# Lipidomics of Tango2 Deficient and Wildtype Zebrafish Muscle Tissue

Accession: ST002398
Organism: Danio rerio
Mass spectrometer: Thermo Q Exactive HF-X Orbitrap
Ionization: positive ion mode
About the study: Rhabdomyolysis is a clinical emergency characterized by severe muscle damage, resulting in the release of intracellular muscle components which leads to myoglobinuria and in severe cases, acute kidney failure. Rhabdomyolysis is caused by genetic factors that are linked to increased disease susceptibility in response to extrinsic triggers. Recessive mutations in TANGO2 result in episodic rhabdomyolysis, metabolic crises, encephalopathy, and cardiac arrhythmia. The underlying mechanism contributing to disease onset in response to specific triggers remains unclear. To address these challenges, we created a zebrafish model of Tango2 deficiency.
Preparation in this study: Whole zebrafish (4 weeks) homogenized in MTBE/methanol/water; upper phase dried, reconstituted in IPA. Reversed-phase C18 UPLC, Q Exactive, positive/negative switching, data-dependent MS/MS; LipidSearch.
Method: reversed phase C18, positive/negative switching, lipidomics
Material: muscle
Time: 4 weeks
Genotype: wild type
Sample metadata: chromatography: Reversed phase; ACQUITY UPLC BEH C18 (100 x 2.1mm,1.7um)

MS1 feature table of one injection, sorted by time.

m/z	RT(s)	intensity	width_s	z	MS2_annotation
774.6015	656	5.6e9	15	1
1548.1967	656	3.2e8	6	1
796.6224	656	1.5e8	8	1
808.6227	656	6.1e7	14	-
809.6558	658	1.6e8	7	1
836.6169	659	5.5e8	7	1
990.6957	659	4.6e8	6	1
776.5598	661	8.7e8	8	1	C45H79NO7P+
635.5405	661	9.1e7	8	1
806.5696	661	7.4e7	9	1
1520.1024	661	6.4e7	5	1
1552.1083	661	6.0e7	5	1
744.5910	665	2.7e8	6	1
778.5747	668	2.6e8	9	1	C45H81NO7P+
637.5561	668	1.0e8	6	1
720.5908	669	6.9e8	6	1
796.6225	669	3.0e8	6	1
822.6375	669	1.8e8	8	1	C48H88NO7P [M+H]+
888.6483	669	1.6e8	8	1	C52H91NO8P+
745.6236	669	5.8e7	8	-	SM 37:1;O2, C42H85N2O6P [M+H]+
746.6067	670	2.6e9	8	1
794.5700	670	5.0e8	8	1
772.6215	670	4.0e8	14	1	PC O-36:2, C44H86NO7P [M+H]+
653.5509	670	2.7e8	8	1
862.6329	671	2.8e8	6	1	C50H88NO8P [M+H]+
770.5700	671	2.0e8	8	1	C43H81NO8P+
800.6170	673	6.2e8	9	1	C45H87NO8P+
629.5509	673	7.2e7	8	1
752.5598	675	2.3e8	6	1
782.5690	675	6.8e7	10	1	C42H82NNaO8P+
732.5549	677	8.6e7	17	1	C40H79NO8P+
771.6387	677	7.2e7	8	-
591.5351	677	6.9e7	17	1
702.5440	678	1.1e8	8	1	C39H77NO7P+
856.6436	679	1.9e8	6	1
993.7149	680	7.9e7	5	1
575.5038	680	7.2e7	13	1	C37H68O5 [M+H-H2O]+
814.6326	682	1.2e9	8	1	PC 38:2, C46H88NO8P [M+H]+
810.5989	682	1.2e8	14	1	C46H84NO8P [M+H]+
601.5193	682	8.0e7	8	1	C39H69O4+
784.5856	682	7.3e7	23	-
337.2737	682	7.1e7	8	1	C21H37O3+
762.6012	683	2.9e9	8	1	PC 34:0, C42H84NO8P [M+H]+
760.6225	683	1.7e8	8	-	C43H87NO7P+
1602.2419	683	1.3e8	8	1
1550.2118	684	7.0e8	6	1
1524.1962	684	1.2e8	6	1
822.6378	684	7.9e7	9	1	PC O-40:5, C48H88NO7P [M+H]+
788.6171	686	9.9e9	9	1	C44H87NO8P+
1576.2277	686	1.1e9	6	1
785.6539	687	2.2e8	8	1	C45H90N2O6P+
385.2738	688	9.6e7	6	1	C25H37O3+
1547.2527	688	6.5e7	5	-
992.7113	689	2.4e8	8	1	C60H98NO8P [M+H]+
759.6382	691	9.0e8	8	1	SM 38:1;O2, C43H87N2O6P [M+H]+
811.6695	691	5.5e8	6	1	C47H92N2O6P+
814.5957	691	3.1e8	6	1
840.6485	691	2.6e8	9	1
673.5770	691	1.7e8	6	1	C43H77O5+
548.5406	692	1.1e8	6	1	Cer 36:1;O2, C36H71NO3 [M+H-H2O]+
890.6638	692	1.0e8	6	1	C52H93NO8P+
778.5756	692	9.8e7	6	1	C45H81NO7P+
1018.7275	694	5.0e9	7	1
636.5566	694	9.5e7	8	1	DG 36:3, C39H70O5 [M+NH4]+
619.5299	694	9.1e7	8	1	C39H70O5 [M+H]+
601.5194	694	8.6e7	8	1
1040.7088	694	8.5e7	7	1
641.5121	694	7.1e7	8	1
335.2580	694	6.7e7	7	1	C21H35O3+
772.5857	694	5.8e7	12	1
570.5475	696	1.6e8	7	1
346.3333	696	8.7e7	7	1
299.2581	696	5.9e7	8	1	C18H35O3+
746.5702	697	6.2e8	8	1
605.5509	697	6.0e8	8	1	C39H73O4+
776.6169	697	5.0e8	8	1
1492.1334	697	1.1e8	5	1
864.6482	697	6.3e7	8	1	PC 42:5, C50H90NO8P [M+H]+
837.6855	697	6.1e7	8	1
799.6691	698	2.9e8	13	1	SM 41:2;O2, C46H91N2O6P [M+H]+
866.6638	698	2.2e8	12	1
892.6793	698	7.9e7	8	1	C52H95NO8P+
823.6698	700	4.7e8	7	1
686.5724	700	1.3e8	7	1	C43H76NO5+
669.5459	700	1.1e8	7	1
341.3052	700	9.8e7	12	1	C21H41O3+
691.5278	700	9.2e7	7	1
385.2740	701	7.3e7	8	1	C25H37O3+
773.6549	702	7.2e8	7	1	SM 39:1;O2, C44H89N2O6P [M+H]+
828.6488	702	9.0e7	16	1	C47H91NO8P+
797.6543	704	2.5e8	8	1	C46H90N2O6P+
565.5673	704	1.0e8	9	1
831.6958	704	9.1e7	8	1
802.6330	705	6.0e8	12	1	C45H89NO8P+
761.6543	705	1.0e8	7	1	C43H89N2O6P [M+H]+
916.6801	706	1.5e8	7	1	C54H94NO8P [M+H]+
772.6226	706	1.2e8	7	-
748.6220	710	1.7e8	7	1	PC O-34:0, C42H86NO7P [M+H]+
890.6646	710	1.1e8	7	1	C52H93NO8P+
689.5716	710	7.1e7	7	1
